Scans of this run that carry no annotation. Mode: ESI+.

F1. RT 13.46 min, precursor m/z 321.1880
69.0698; 39,
111.1158; 5,
147.0804; 6,
175.0753; 17,
191.0712; 4,
193.0859; 100,
194.0892; 11

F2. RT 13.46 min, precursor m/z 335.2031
133.0649; 7,
161.0963; 43,
177.0545; 6,
187.0744; 19,
191.0699; 22,
193.0854; 11,
205.0859; 100,
206.0874; 15,
207.0642; 13,
219.1032; 12

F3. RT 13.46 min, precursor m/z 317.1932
107.0490; 14,
121.0658; 11,
133.0659; 19,
147.0800; 24,
159.0803; 12,
161.0959; 100,
162.0992; 13,
187.0744; 52,
191.0705; 19,
205.0848; 61

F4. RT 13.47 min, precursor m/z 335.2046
133.0652; 6,
147.0785; 6,
161.0969; 47,
187.0751; 22,
191.0684; 21,
193.0844; 8,
205.0856; 100,
206.0880; 14,
207.0656; 8,
219.1001; 13

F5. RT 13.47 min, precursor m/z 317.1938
107.0488; 10,
133.0652; 19,
147.0811; 19,
159.0786; 10,
161.0960; 100,
162.1004; 12,
187.0757; 49,
191.0711; 19,
205.0862; 61,
206.0863; 10

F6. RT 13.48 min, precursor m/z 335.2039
147.0823; 6,
161.0968; 39,
162.1003; 5,
177.0557; 5,
187.0750; 16,
189.0900; 4,
191.0701; 15,
205.0863; 100,
206.0883; 13,
219.1024; 10

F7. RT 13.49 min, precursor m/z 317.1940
107.0501; 11,
133.0652; 19,
147.0801; 20,
161.0962; 100,
162.0983; 13,
177.0558; 13,
187.0757; 56,
191.0694; 22,
205.0857; 71,
206.0905; 10

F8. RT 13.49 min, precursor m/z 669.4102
191.0700; 4,
205.0855; 44,
206.0899; 5,
219.1011; 3,
317.2109; 100,
318.2150; 18,
335.2212; 38,
336.2242; 7,
337.2009; 6

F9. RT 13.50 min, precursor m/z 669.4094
191.0712; 3,
205.0863; 42,
206.0907; 5,
219.1013; 3,
317.2111; 100,
318.2146; 20,
335.2215; 43,
336.2243; 7,
337.2051; 5

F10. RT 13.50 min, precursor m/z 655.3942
193.0869; 16,
205.0857; 53,
206.0900; 7,
303.1953; 26,
304.1979; 8,
317.2098; 100,
318.2153; 21,
321.2040; 35,
335.2213; 35,
336.2200; 6

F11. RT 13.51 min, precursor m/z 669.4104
191.0707; 3,
205.0855; 43,
206.0894; 5,
317.2104; 100,
318.2137; 21,
335.2203; 40,
336.2245; 8,
337.2028; 5

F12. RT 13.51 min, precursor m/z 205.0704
91.0544; 66,
105.0711; 53,
107.0491; 67,
128.0619; 46,
131.0856; 42,
132.0553; 41,
133.0634; 47,
146.0744; 80,
161.0954; 60,
187.0746; 100

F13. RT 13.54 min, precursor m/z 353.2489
81.0674; 15,
161.0948; 15,
191.0797; 12,
205.0865; 100,
206.0874; 18,
207.0670; 23,
221.0843; 14,
267.1021; 14,
295.1402; 19,
319.1936; 29

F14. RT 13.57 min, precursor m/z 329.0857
121.1034; 16,
203.0761; 19,
221.0809; 17,
257.1172; 42,
268.0776; 41,
269.0771; 17,
296.0709; 100,
297.0762; 19,
311.1584; 19,
314.0764; 63

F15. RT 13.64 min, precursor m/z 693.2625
346.1352; 31,
354.2915; 49,
359.1904; 35,
529.4247; 35,
675.2872; 100,
675.3734; 54,
676.2882; 52

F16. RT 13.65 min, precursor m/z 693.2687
273.2165; 12,
357.2078; 14,
528.3129; 12,
591.9380; 15,
675.2693; 100,
676.2882; 43

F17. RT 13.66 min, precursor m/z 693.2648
337.2261; 11,
353.2736; 14,
657.2838; 13,
657.3664; 10,
670.3159; 13,
675.2787; 100,
676.2964; 43,
677.3489; 11

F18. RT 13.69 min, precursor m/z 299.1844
105.0725; 9,
147.0809; 17,
159.0901; 9,
161.0952; 9,
173.0947; 10,
175.1114; 12,
189.1298; 100,
190.1350; 25,
201.1256; 19,
243.1357; 11

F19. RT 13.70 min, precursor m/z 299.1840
109.1016; 5,
147.0829; 12,
161.1008; 10,
173.0961; 10,
189.1273; 100,
190.1339; 10,
201.1266; 22,
202.1291; 5,
215.1368; 6,
243.1329; 10

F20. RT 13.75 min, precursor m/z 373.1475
98.0741; 5,
205.0855; 5,
217.0775; 6,
245.0793; 100,
246.0873; 13,
247.0830; 9,
271.1311; 6,
313.1472; 14,
314.1447; 6,
341.1322; 7

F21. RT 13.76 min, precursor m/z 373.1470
217.0922; 5,
225.0869; 5,
245.0815; 100,
246.0817; 13,
247.0941; 6,
259.0968; 6,
295.1206; 6,
313.1395; 23,
314.1487; 5,
323.1287; 5

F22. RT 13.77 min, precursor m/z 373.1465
93.0693; 3,
205.0861; 3,
217.0859; 4,
227.0655; 4,
230.0613; 4,
233.0806; 5,
245.0809; 100,
246.0823; 14,
259.1009; 4,
313.1446; 14

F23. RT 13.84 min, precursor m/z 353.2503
67.0532; 36,
81.0695; 75,
93.0705; 42,
95.0853; 60,
107.0846; 49,
109.1007; 48,
121.1017; 59,
123.1179; 34,
135.1160; 53,
261.2214; 100

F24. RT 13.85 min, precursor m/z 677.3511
91.0387; 14,
137.1309; 7,
163.0634; 40,
243.2127; 26,
261.2229; 90,
262.2233; 16,
263.2362; 7,
335.2599; 15,
353.2657; 100,
354.2716; 24

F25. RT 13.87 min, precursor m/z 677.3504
91.0386; 11,
123.1181; 14,
145.0480; 10,
163.0608; 36,
243.2116; 26,
261.2224; 97,
262.2285; 16,
335.2554; 14,
353.2673; 100,
354.2720; 19

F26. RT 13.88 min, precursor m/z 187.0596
91.0552; 5,
115.0550; 6,
127.0538; 6,
128.0621; 100,
129.0612; 15,
141.0712; 14,
143.0876; 23,
155.0744; 6,
169.0693; 5

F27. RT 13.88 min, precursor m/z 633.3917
143.0905; 9,
175.0755; 9,
187.0754; 100,
188.0780; 13,
189.0920; 13,
201.0917; 8,
243.1395; 9,
281.1875; 17,
299.1977; 51,
300.2057; 10

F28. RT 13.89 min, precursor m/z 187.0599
115.0546; 12,
127.0548; 10,
128.0612; 100,
130.0750; 6,
141.0684; 16,
142.0737; 5,
143.0825; 22,
145.0664; 6,
155.0583; 14,
169.0657; 18

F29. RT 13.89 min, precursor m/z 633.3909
175.0757; 14,
187.0756; 100,
188.0798; 13,
189.0890; 9,
201.0931; 11,
203.1053; 9,
243.1388; 10,
281.1912; 14,
299.1990; 53,
300.2033; 13

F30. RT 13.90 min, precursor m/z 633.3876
175.0725; 16,
187.0750; 100,
188.0811; 9,
189.0898; 11,
201.0902; 9,
243.1394; 12,
281.1903; 10,
299.2011; 48,
300.2049; 7,
317.2121; 9

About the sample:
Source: Eremophila complanata
Instrument: micrOTOF-Q II
Setting: eremean
Material: leaf extract
Phylogenetic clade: h14
Title: Plant tribe Myoporeae: 291 species and subspecies
